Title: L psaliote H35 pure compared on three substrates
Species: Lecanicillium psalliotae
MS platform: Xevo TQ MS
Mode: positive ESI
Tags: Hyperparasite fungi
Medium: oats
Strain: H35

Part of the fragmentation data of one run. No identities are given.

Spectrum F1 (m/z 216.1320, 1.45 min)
| m/z | rel. int. |
|---|---|
| 67.9740 | 16 |
| 116.1075 | 70 |
| 133.9233 | 26 |
| 147.0701 | 28 |
| 150.9667 | 24 |
| 171.9950 | 27 |
| 176.0008 | 17 |
| 178.9431 | 33 |
| 178.9560 | 100 |
| 183.0238 | 17 |
| 183.9279 | 21 |
| 184.1460 | 22 |
| 197.0050 | 24 |
| 201.0437 | 32 |

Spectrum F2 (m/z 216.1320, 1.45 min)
| m/z | rel. int. |
|---|---|
| 76.0729 | 35 |
| 92.8949 | 11 |
| 116.1060 | 100 |
| 116.9822 | 9 |
| 133.9229 | 19 |
| 173.9548 | 8 |
| 174.9421 | 21 |
| 175.0198 | 10 |
| 178.9626 | 27 |
| 183.0408 | 8 |
| 183.9343 | 8 |
| 197.0377 | 16 |
| 201.0376 | 19 |
| 201.0740 | 10 |

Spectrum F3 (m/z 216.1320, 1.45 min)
| m/z | rel. int. |
|---|---|
| 114.9974 | 36 |
| 116.1066 | 100 |
| 116.9701 | 60 |
| 135.0141 | 40 |
| 137.0062 | 29 |
| 161.0677 | 32 |
| 174.1520 | 28 |
| 178.9577 | 25 |
| 183.0348 | 56 |
| 183.9297 | 27 |
| 197.0214 | 60 |
| 199.0179 | 32 |
| 201.0449 | 76 |
| 201.9369 | 48 |

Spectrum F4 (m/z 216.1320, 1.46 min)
| m/z | rel. int. |
|---|---|
| 116.1069 | 100 |
| 116.9917 | 22 |
| 135.0061 | 18 |
| 171.0254 | 18 |
| 174.9723 | 17 |
| 175.0508 | 14 |
| 176.9800 | 18 |
| 178.0147 | 18 |
| 178.9609 | 16 |
| 183.0286 | 16 |
| 183.9356 | 20 |
| 197.0325 | 16 |
| 198.9812 | 14 |
| 201.0456 | 14 |

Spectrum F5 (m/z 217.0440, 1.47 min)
| m/z | rel. int. |
|---|---|
| 76.0722 | 20 |
| 83.8738 | 20 |
| 116.1061 | 100 |
| 118.0589 | 43 |
| 133.9250 | 42 |
| 146.9043 | 23 |
| 173.0145 | 29 |
| 175.9754 | 22 |
| 176.0558 | 28 |
| 182.1214 | 22 |
| 183.0311 | 28 |
| 201.0475 | 40 |
| 201.0726 | 22 |
| 201.1439 | 46 |

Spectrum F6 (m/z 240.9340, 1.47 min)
| m/z | rel. int. |
|---|---|
| 106.8906 | 12 |
| 160.9597 | 17 |
| 181.0104 | 15 |
| 183.0319 | 100 |
| 183.9333 | 28 |
| 184.0221 | 12 |
| 185.0412 | 12 |
| 197.0070 | 12 |
| 198.9770 | 12 |
| 199.0193 | 17 |
| 201.0390 | 52 |
| 202.9633 | 27 |
| 224.0617 | 22 |
| 226.0398 | 30 |

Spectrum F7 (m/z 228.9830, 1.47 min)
| m/z | rel. int. |
|---|---|
| 117.9356 | 7 |
| 145.9307 | 14 |
| 147.0066 | 46 |
| 148.9086 | 11 |
| 158.9597 | 6 |
| 162.9969 | 6 |
| 164.0312 | 10 |
| 167.0786 | 12 |
| 168.9474 | 6 |
| 187.0196 | 10 |
| 190.9959 | 100 |
| 197.0362 | 7 |
| 213.0320 | 12 |
| 215.0290 | 6 |

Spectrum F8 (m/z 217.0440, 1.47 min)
| m/z | rel. int. |
|---|---|
| 76.0779 | 41 |
| 81.0678 | 59 |
| 95.0870 | 26 |
| 116.1024 | 64 |
| 116.1133 | 100 |
| 133.9267 | 54 |
| 134.0404 | 30 |
| 183.9350 | 81 |
| 184.0176 | 32 |
| 185.0137 | 30 |
| 199.0510 | 27 |
| 200.0512 | 45 |
| 201.0360 | 39 |
| 201.0750 | 58 |

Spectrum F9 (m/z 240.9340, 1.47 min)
| m/z | rel. int. |
|---|---|
| 142.9070 | 40 |
| 144.0982 | 24 |
| 154.9884 | 32 |
| 171.0238 | 26 |
| 183.0306 | 100 |
| 183.0410 | 87 |
| 183.9356 | 74 |
| 192.9802 | 27 |
| 195.1139 | 30 |
| 197.0130 | 23 |
| 198.9796 | 25 |
| 202.1107 | 23 |
| 222.9716 | 25 |
| 226.0321 | 51 |

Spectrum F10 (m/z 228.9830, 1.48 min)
| m/z | rel. int. |
|---|---|
| 106.9960 | 17 |
| 116.9984 | 12 |
| 140.9510 | 38 |
| 141.9589 | 11 |
| 145.9335 | 37 |
| 147.0092 | 39 |
| 148.9785 | 12 |
| 158.9616 | 13 |
| 167.0410 | 9 |
| 187.0166 | 9 |
| 189.9449 | 11 |
| 190.9975 | 100 |
| 197.0424 | 12 |
| 214.0714 | 9 |

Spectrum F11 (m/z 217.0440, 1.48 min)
| m/z | rel. int. |
|---|---|
| 84.0835 | 25 |
| 116.1074 | 35 |
| 142.9016 | 15 |
| 150.9628 | 16 |
| 155.0321 | 19 |
| 159.9972 | 14 |
| 171.0184 | 40 |
| 175.0311 | 16 |
| 181.0465 | 34 |
| 181.9760 | 17 |
| 183.0381 | 100 |
| 200.0514 | 43 |
| 201.0424 | 16 |
| 201.0812 | 22 |

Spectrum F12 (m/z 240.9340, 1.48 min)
| m/z | rel. int. |
|---|---|
| 115.9816 | 15 |
| 142.9086 | 17 |
| 154.9801 | 27 |
| 156.0237 | 19 |
| 175.0221 | 15 |
| 183.0354 | 100 |
| 198.9861 | 23 |
| 200.1958 | 15 |
| 201.0419 | 33 |
| 202.0332 | 17 |
| 204.9525 | 33 |
| 223.0820 | 21 |
| 224.0639 | 27 |
| 226.0315 | 23 |

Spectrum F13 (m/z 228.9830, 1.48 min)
| m/z | rel. int. |
|---|---|
| 116.9914 | 32 |
| 147.0058 | 44 |
| 148.9073 | 16 |
| 165.0155 | 21 |
| 171.0999 | 18 |
| 171.9705 | 17 |
| 173.0393 | 16 |
| 187.0093 | 24 |
| 189.0505 | 30 |
| 190.9938 | 100 |
| 197.0162 | 19 |
| 211.0309 | 22 |
| 213.0008 | 15 |
| 214.9989 | 23 |

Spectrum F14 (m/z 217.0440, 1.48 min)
| m/z | rel. int. |
|---|---|
| 116.1066 | 100 |
| 133.9227 | 14 |
| 138.9363 | 27 |
| 153.0519 | 18 |
| 157.0306 | 15 |
| 157.0491 | 14 |
| 158.9076 | 14 |
| 166.1691 | 18 |
| 173.0936 | 61 |
| 175.0529 | 14 |
| 176.9751 | 15 |
| 178.9238 | 18 |
| 183.0246 | 14 |
| 201.0409 | 44 |

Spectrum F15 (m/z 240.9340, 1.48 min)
| m/z | rel. int. |
|---|---|
| 151.0900 | 8 |
| 155.0332 | 8 |
| 157.9659 | 7 |
| 160.9592 | 10 |
| 181.9088 | 7 |
| 183.0321 | 100 |
| 183.9265 | 6 |
| 184.0254 | 6 |
| 198.9810 | 22 |
| 199.1132 | 8 |
| 201.0355 | 7 |
| 201.0480 | 10 |
| 204.9510 | 8 |
| 226.0332 | 11 |

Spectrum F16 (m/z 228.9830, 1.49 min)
| m/z | rel. int. |
|---|---|
| 139.0308 | 11 |
| 140.9529 | 32 |
| 145.9316 | 16 |
| 147.0070 | 85 |
| 148.9115 | 43 |
| 168.9484 | 22 |
| 183.0164 | 16 |
| 187.0227 | 21 |
| 188.0181 | 20 |
| 189.9344 | 25 |
| 190.9953 | 100 |
| 211.0233 | 34 |
| 211.0526 | 14 |
| 212.0172 | 15 |

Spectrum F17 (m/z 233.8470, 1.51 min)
| m/z | rel. int. |
|---|---|
| 109.8534 | 20 |
| 146.9662 | 9 |
| 148.9830 | 13 |
| 150.9668 | 13 |
| 166.9596 | 9 |
| 175.9193 | 10 |
| 179.1076 | 15 |
| 191.9479 | 8 |
| 192.9529 | 8 |
| 192.9767 | 94 |
| 194.9532 | 100 |
| 197.0026 | 9 |
| 207.0275 | 10 |
| 230.2902 | 16 |

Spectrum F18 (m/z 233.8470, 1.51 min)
| m/z | rel. int. |
|---|---|
| 116.9695 | 15 |
| 138.9836 | 14 |
| 148.0062 | 13 |
| 148.9811 | 26 |
| 150.9683 | 36 |
| 159.0107 | 18 |
| 164.9834 | 18 |
| 165.0162 | 12 |
| 166.9607 | 12 |
| 176.9576 | 15 |
| 189.0145 | 11 |
| 192.9730 | 100 |
| 193.9330 | 14 |
| 194.9523 | 80 |

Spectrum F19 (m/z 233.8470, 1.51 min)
| m/z | rel. int. |
|---|---|
| 100.9706 | 14 |
| 138.9625 | 14 |
| 146.9748 | 26 |
| 148.9794 | 14 |
| 148.9892 | 17 |
| 150.9647 | 30 |
| 152.9801 | 12 |
| 161.0395 | 15 |
| 164.9840 | 14 |
| 166.9623 | 13 |
| 189.0206 | 16 |
| 192.9774 | 59 |
| 193.9357 | 14 |
| 194.9567 | 100 |

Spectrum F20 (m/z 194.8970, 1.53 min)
| m/z | rel. int. |
|---|---|
| 77.0280 | 13 |
| 106.9849 | 48 |
| 106.9933 | 62 |
| 112.0495 | 15 |
| 116.9766 | 100 |
| 123.9905 | 15 |
| 125.0657 | 14 |
| 132.9651 | 18 |
| 138.0636 | 15 |
| 138.9682 | 14 |
| 139.0651 | 14 |
| 156.0264 | 14 |
| 157.0390 | 19 |
| 158.0035 | 40 |

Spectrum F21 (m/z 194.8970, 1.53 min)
| m/z | rel. int. |
|---|---|
| 78.9973 | 8 |
| 88.9827 | 11 |
| 106.9915 | 37 |
| 113.0156 | 7 |
| 114.9629 | 7 |
| 116.9766 | 100 |
| 138.9672 | 11 |
| 148.0173 | 7 |
| 154.0051 | 13 |
| 154.9938 | 17 |
| 155.0323 | 22 |
| 157.0083 | 13 |
| 158.0029 | 58 |
| 179.0830 | 13 |

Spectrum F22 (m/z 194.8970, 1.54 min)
| m/z | rel. int. |
|---|---|
| 72.9389 | 4 |
| 72.9859 | 6 |
| 78.9990 | 11 |
| 106.9924 | 52 |
| 110.8772 | 7 |
| 112.0379 | 6 |
| 113.9605 | 13 |
| 114.0320 | 6 |
| 116.9762 | 100 |
| 148.9781 | 5 |
| 154.9878 | 19 |
| 157.0099 | 4 |
| 158.0030 | 55 |
| 176.9745 | 6 |

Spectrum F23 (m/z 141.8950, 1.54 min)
| m/z | rel. int. |
|---|---|
| 60.9866 | 24 |
| 79.0049 | 3 |
| 100.9623 | 4 |
| 101.9543 | 3 |
| 102.0134 | 100 |
| 103.9555 | 6 |
| 117.0655 | 7 |
| 120.0209 | 10 |
| 120.0292 | 3 |
| 123.0180 | 6 |
| 134.0845 | 4 |

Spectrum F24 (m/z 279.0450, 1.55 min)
| m/z | rel. int. |
|---|---|
| 161.9204 | 7 |
| 170.9967 | 6 |
| 193.9312 | 5 |
| 194.9901 | 18 |
| 197.0000 | 15 |
| 197.0230 | 7 |
| 198.0039 | 6 |
| 201.0458 | 100 |
| 202.0483 | 9 |
| 240.9871 | 7 |

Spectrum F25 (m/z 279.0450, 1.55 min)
| m/z | rel. int. |
|---|---|
| 149.0431 | 8 |
| 194.9832 | 12 |
| 195.0082 | 12 |
| 195.9869 | 15 |
| 197.0037 | 38 |
| 198.9701 | 8 |
| 201.0474 | 100 |
| 233.0627 | 7 |
| 240.9854 | 9 |
| 240.9991 | 8 |
| 265.0707 | 5 |

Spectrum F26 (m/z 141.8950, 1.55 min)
| m/z | rel. int. |
|---|---|
| 60.9875 | 26 |
| 100.9547 | 10 |
| 102.0135 | 100 |
| 103.9571 | 8 |
| 120.0199 | 6 |
| 120.0337 | 8 |

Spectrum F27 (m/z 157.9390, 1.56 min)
| m/z | rel. int. |
|---|---|
| 72.9867 | 60 |
| 78.9992 | 45 |
| 79.0055 | 20 |
| 83.0627 | 32 |
| 98.0625 | 100 |
| 105.0638 | 25 |
| 105.0736 | 79 |
| 105.9764 | 52 |
| 124.8969 | 41 |
| 132.0883 | 61 |
| 141.0636 | 30 |
| 144.0843 | 38 |
| 146.0679 | 26 |

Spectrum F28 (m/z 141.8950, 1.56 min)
| m/z | rel. int. |
|---|---|
| 60.9829 | 4 |
| 60.9887 | 18 |
| 100.9587 | 3 |
| 102.0129 | 100 |
| 120.0232 | 13 |
| 130.0799 | 3 |

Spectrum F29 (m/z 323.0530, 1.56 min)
| m/z | rel. int. |
|---|---|
| 57.0667 | 7 |
| 82.9277 | 4 |
| 194.9850 | 12 |
| 197.0000 | 100 |
| 198.0017 | 10 |
| 199.0185 | 13 |
| 239.9806 | 9 |
| 240.9910 | 65 |
| 241.9948 | 4 |
| 243.0095 | 6 |
| 280.9460 | 8 |
| 287.0594 | 5 |
| 289.0093 | 4 |
| 309.0314 | 4 |

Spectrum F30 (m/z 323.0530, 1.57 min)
| m/z | rel. int. |
|---|---|
| 193.9810 | 6 |
| 194.9866 | 26 |
| 195.9940 | 11 |
| 197.0020 | 100 |
| 198.0059 | 10 |
| 199.0183 | 10 |
| 212.9888 | 6 |
| 239.9780 | 8 |
| 240.9909 | 90 |
| 241.9974 | 14 |
| 243.0105 | 9 |
| 280.9458 | 8 |
| 287.0618 | 14 |
| 305.0799 | 7 |

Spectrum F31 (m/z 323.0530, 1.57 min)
| m/z | rel. int. |
|---|---|
| 168.9820 | 8 |
| 193.9732 | 14 |
| 194.9837 | 29 |
| 195.9917 | 7 |
| 197.0015 | 100 |
| 198.0041 | 15 |
| 199.0040 | 9 |
| 212.9959 | 18 |
| 215.0177 | 12 |
| 240.9906 | 98 |
| 241.9955 | 8 |
| 287.0596 | 13 |
| 305.0751 | 10 |
| 307.1113 | 7 |

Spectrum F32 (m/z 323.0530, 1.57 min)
| m/z | rel. int. |
|---|---|
| 167.9778 | 7 |
| 194.9830 | 22 |
| 195.9960 | 10 |
| 196.9999 | 100 |
| 198.0014 | 12 |
| 199.0182 | 7 |
| 212.9983 | 7 |
| 240.9907 | 98 |
| 241.0199 | 5 |
| 243.0047 | 8 |
| 280.9487 | 8 |
| 287.0619 | 14 |
| 288.0673 | 5 |
| 307.0030 | 7 |

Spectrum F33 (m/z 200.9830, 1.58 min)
| m/z | rel. int. |
|---|---|
| 96.9373 | 36 |
| 96.9605 | 31 |
| 97.9697 | 41 |
| 99.9084 | 52 |
| 106.9916 | 31 |
| 116.9756 | 100 |
| 116.9939 | 38 |
| 124.8916 | 30 |
| 159.0098 | 44 |
| 159.0298 | 35 |
| 160.9869 | 42 |
| 162.9997 | 47 |
| 166.9641 | 34 |
| 175.0682 | 42 |

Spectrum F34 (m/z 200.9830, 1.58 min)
| m/z | rel. int. |
|---|---|
| 96.9598 | 26 |
| 97.9699 | 100 |
| 104.9934 | 36 |
| 106.9932 | 29 |
| 107.0842 | 28 |
| 115.9832 | 31 |
| 116.9733 | 48 |
| 133.0004 | 28 |
| 140.9521 | 77 |
| 142.9029 | 27 |
| 163.0020 | 54 |
| 176.9950 | 27 |
| 182.0173 | 67 |
| 183.0337 | 27 |

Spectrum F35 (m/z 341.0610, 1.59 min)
| m/z | rel. int. |
|---|---|
| 198.0370 | 4 |
| 211.0319 | 4 |
| 229.0368 | 7 |
| 235.9952 | 4 |
| 282.2695 | 3 |
| 285.1589 | 5 |
| 299.0868 | 3 |
| 301.0722 | 5 |
| 305.0824 | 100 |
| 306.0863 | 22 |
| 323.0975 | 24 |
| 324.0949 | 5 |
| 325.0809 | 3 |

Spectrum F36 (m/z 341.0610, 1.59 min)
| m/z | rel. int. |
|---|---|
| 78.9985 | 5 |
| 193.9918 | 4 |
| 211.0259 | 3 |
| 223.0469 | 3 |
| 297.9619 | 4 |
| 301.0766 | 5 |
| 305.0841 | 100 |
| 306.0855 | 9 |
| 323.0917 | 18 |
| 324.1022 | 3 |

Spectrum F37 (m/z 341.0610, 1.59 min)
| m/z | rel. int. |
|---|---|
| 183.0330 | 5 |
| 273.9608 | 4 |
| 305.0823 | 100 |
| 306.0817 | 19 |
| 306.0964 | 6 |
| 323.0935 | 28 |

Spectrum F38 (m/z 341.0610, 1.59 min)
| m/z | rel. int. |
|---|---|
| 168.8907 | 3 |
| 211.9406 | 4 |
| 255.0766 | 4 |
| 305.0829 | 100 |
| 306.0784 | 15 |
| 306.0965 | 5 |
| 307.0994 | 3 |
| 323.0918 | 18 |
| 324.1041 | 4 |

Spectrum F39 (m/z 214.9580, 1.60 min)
| m/z | rel. int. |
|---|---|
| 76.0773 | 58 |
| 96.9949 | 18 |
| 102.9485 | 15 |
| 113.0189 | 14 |
| 116.1068 | 100 |
| 135.9388 | 14 |
| 143.0829 | 15 |
| 168.1184 | 17 |
| 183.0317 | 60 |
| 184.0784 | 14 |
| 192.9810 | 16 |
| 197.0019 | 15 |
| 199.0219 | 30 |
| 201.0494 | 27 |

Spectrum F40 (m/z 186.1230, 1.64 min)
| m/z | rel. int. |
|---|---|
| 58.0229 | 49 |
| 72.9096 | 51 |
| 86.0956 | 52 |
| 102.9535 | 52 |
| 113.1115 | 73 |
| 130.9930 | 59 |
| 142.0627 | 46 |
| 144.0931 | 44 |
| 145.0067 | 100 |
| 145.0722 | 73 |
| 159.1151 | 54 |
| 171.0236 | 100 |
| 180.9614 | 50 |
| 181.9339 | 99 |

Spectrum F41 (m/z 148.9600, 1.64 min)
| m/z | rel. int. |
|---|---|
| 78.9956 | 13 |
| 79.0011 | 6 |
| 86.0191 | 35 |
| 88.9801 | 53 |
| 93.0348 | 8 |
| 102.0174 | 7 |
| 105.0341 | 10 |
| 121.0254 | 16 |
| 126.8453 | 7 |
| 130.0083 | 100 |
| 130.0197 | 22 |
| 131.0084 | 17 |
| 132.0133 | 10 |
| 135.0326 | 7 |

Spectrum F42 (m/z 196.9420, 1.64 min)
| m/z | rel. int. |
|---|---|
| 63.0017 | 3 |
| 72.9863 | 7 |
| 106.9912 | 17 |
| 116.9785 | 100 |
| 117.0332 | 6 |
| 117.9329 | 6 |
| 131.9907 | 3 |
| 140.9577 | 5 |
| 144.0499 | 5 |
| 155.0273 | 3 |
| 156.9723 | 5 |
| 158.0026 | 52 |
| 183.0392 | 4 |

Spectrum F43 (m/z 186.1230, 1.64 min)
| m/z | rel. int. |
|---|---|
| 97.9697 | 52 |
| 99.9577 | 45 |
| 99.9745 | 57 |
| 101.9664 | 48 |
| 102.0128 | 55 |
| 109.0220 | 75 |
| 130.1301 | 100 |
| 141.0625 | 50 |
| 143.0261 | 55 |
| 143.0912 | 59 |
| 144.0268 | 86 |
| 152.0282 | 55 |
| 160.1231 | 57 |
| 166.9955 | 64 |

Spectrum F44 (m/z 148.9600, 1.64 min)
| m/z | rel. int. |
|---|---|
| 65.0355 | 6 |
| 78.9980 | 21 |
| 86.0202 | 12 |
| 88.9811 | 25 |
| 93.0329 | 6 |
| 94.0623 | 3 |
| 102.0135 | 11 |
| 106.9930 | 6 |
| 122.0354 | 5 |
| 130.0094 | 100 |
| 137.0562 | 5 |

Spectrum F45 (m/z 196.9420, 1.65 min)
| m/z | rel. int. |
|---|---|
| 55.9379 | 4 |
| 72.9860 | 8 |
| 78.9977 | 7 |
| 88.9792 | 4 |
| 96.9615 | 5 |
| 97.9693 | 4 |
| 106.9929 | 55 |
| 116.9777 | 100 |
| 138.9602 | 3 |
| 158.0055 | 34 |

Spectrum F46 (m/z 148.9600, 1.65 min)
| m/z | rel. int. |
|---|---|
| 78.9969 | 22 |
| 86.0201 | 21 |
| 88.9816 | 49 |
| 89.0002 | 23 |
| 89.9794 | 19 |
| 93.0326 | 9 |
| 94.0673 | 7 |
| 102.0182 | 8 |
| 102.1007 | 9 |
| 104.0486 | 9 |
| 107.0734 | 8 |
| 122.0303 | 8 |
| 130.0088 | 100 |
| 135.0290 | 7 |

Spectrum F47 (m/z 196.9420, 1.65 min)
| m/z | rel. int. |
|---|---|
| 60.9872 | 10 |
| 72.9853 | 9 |
| 78.9966 | 27 |
| 106.9937 | 59 |
| 113.9685 | 13 |
| 116.9760 | 100 |
| 117.9340 | 8 |
| 140.9516 | 9 |
| 155.0260 | 8 |
| 155.9745 | 9 |
| 157.0114 | 16 |
| 158.0035 | 86 |
| 158.9993 | 7 |
| 183.0327 | 10 |

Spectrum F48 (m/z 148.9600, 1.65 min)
| m/z | rel. int. |
|---|---|
| 77.0323 | 7 |
| 78.9869 | 29 |
| 78.9977 | 56 |
| 86.0195 | 25 |
| 88.9795 | 63 |
| 88.9894 | 17 |
| 93.0333 | 11 |
| 102.0170 | 18 |
| 105.0344 | 8 |
| 120.0374 | 28 |
| 121.0283 | 8 |
| 123.0935 | 12 |
| 130.0084 | 100 |
| 131.0155 | 7 |

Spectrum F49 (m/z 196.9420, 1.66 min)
| m/z | rel. int. |
|---|---|
| 72.9872 | 21 |
| 88.9834 | 7 |
| 96.9605 | 5 |
| 97.9672 | 9 |
| 106.9930 | 57 |
| 111.9857 | 5 |
| 116.9754 | 100 |
| 117.9358 | 12 |
| 118.9782 | 6 |
| 140.9512 | 9 |
| 141.9607 | 4 |
| 142.0826 | 10 |
| 158.0022 | 74 |
| 171.1071 | 4 |

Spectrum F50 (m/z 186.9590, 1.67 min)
| m/z | rel. int. |
|---|---|
| 66.9844 | 29 |
| 75.0563 | 32 |
| 87.9549 | 31 |
| 98.8924 | 29 |
| 103.1385 | 64 |
| 117.0110 | 37 |
| 145.0779 | 39 |
| 152.0576 | 33 |
| 156.9852 | 42 |
| 168.1608 | 39 |
| 171.0161 | 100 |

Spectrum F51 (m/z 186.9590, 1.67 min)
| m/z | rel. int. |
|---|---|
| 96.9610 | 28 |
| 107.9454 | 81 |
| 129.9990 | 28 |
| 135.0598 | 30 |
| 141.9906 | 36 |
| 146.9873 | 34 |
| 147.0281 | 38 |
| 147.0891 | 23 |
| 148.0133 | 32 |
| 149.0227 | 80 |
| 155.0263 | 25 |
| 155.0395 | 91 |
| 170.0617 | 38 |
| 171.0232 | 100 |

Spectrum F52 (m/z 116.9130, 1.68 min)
| m/z | rel. int. |
|---|---|
| 54.0748 | 100 |
| 102.0114 | 72 |
| 107.9758 | 68 |
| 115.0533 | 81 |

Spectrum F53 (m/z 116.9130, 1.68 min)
| m/z | rel. int. |
|---|---|
| 102.0094 | 18 |
| 102.0185 | 100 |

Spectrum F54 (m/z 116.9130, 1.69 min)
| m/z | rel. int. |
|---|---|
| 59.0734 | 11 |
| 60.9877 | 36 |
| 65.0430 | 10 |
| 102.0069 | 20 |
| 102.0211 | 100 |
| 102.1321 | 25 |
| 115.0534 | 21 |

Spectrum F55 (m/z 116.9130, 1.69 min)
| m/z | rel. int. |
|---|---|
| 60.9862 | 16 |
| 102.0165 | 100 |
| 102.0522 | 9 |

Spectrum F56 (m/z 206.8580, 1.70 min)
| m/z | rel. int. |
|---|---|
| 105.0664 | 14 |
| 107.0468 | 15 |
| 128.9515 | 18 |
| 138.9648 | 25 |
| 148.0295 | 40 |
| 151.0738 | 18 |
| 164.9700 | 15 |
| 166.0206 | 17 |
| 166.9586 | 100 |
| 166.9881 | 42 |
| 167.0055 | 24 |
| 168.9669 | 16 |
| 177.0544 | 16 |
| 182.1329 | 18 |

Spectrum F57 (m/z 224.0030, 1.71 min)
| m/z | rel. int. |
|---|---|
| 97.9699 | 100 |
| 110.0630 | 44 |
| 141.9593 | 28 |
| 142.9150 | 17 |
| 165.9305 | 15 |
| 169.0092 | 24 |
| 173.9555 | 21 |
| 183.0359 | 87 |
| 183.9339 | 27 |
| 185.0308 | 17 |
| 185.9865 | 15 |
| 187.0108 | 15 |
| 187.0215 | 32 |
| 201.0389 | 15 |

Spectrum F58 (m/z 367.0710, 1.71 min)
| m/z | rel. int. |
|---|---|
| 167.0471 | 11 |
| 211.0253 | 9 |
| 213.9987 | 8 |
| 250.8860 | 16 |
| 263.0318 | 10 |
| 305.0828 | 43 |
| 305.2387 | 9 |
| 306.0789 | 7 |
| 323.0270 | 8 |
| 348.1014 | 23 |
| 349.0854 | 100 |
| 350.0909 | 29 |
| 350.7639 | 14 |
| 351.0829 | 19 |

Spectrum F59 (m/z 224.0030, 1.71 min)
| m/z | rel. int. |
|---|---|
| 97.9704 | 91 |
| 137.9679 | 19 |
| 141.9566 | 20 |
| 142.9114 | 34 |
| 147.0441 | 14 |
| 160.9653 | 14 |
| 168.9511 | 13 |
| 182.9898 | 18 |
| 183.0247 | 28 |
| 183.0361 | 100 |
| 183.9312 | 35 |
| 187.0195 | 28 |
| 201.0422 | 30 |
| 207.0341 | 15 |

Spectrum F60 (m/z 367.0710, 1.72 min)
| m/z | rel. int. |
|---|---|
| 167.0376 | 22 |
| 211.0245 | 14 |
| 213.9996 | 11 |
| 229.0375 | 19 |
| 263.0931 | 23 |
| 305.0816 | 69 |
| 305.1607 | 12 |
| 306.0859 | 17 |
| 307.1187 | 14 |
| 327.0799 | 42 |
| 334.0440 | 27 |
| 348.0955 | 16 |
| 349.0904 | 100 |
| 350.0982 | 66 |
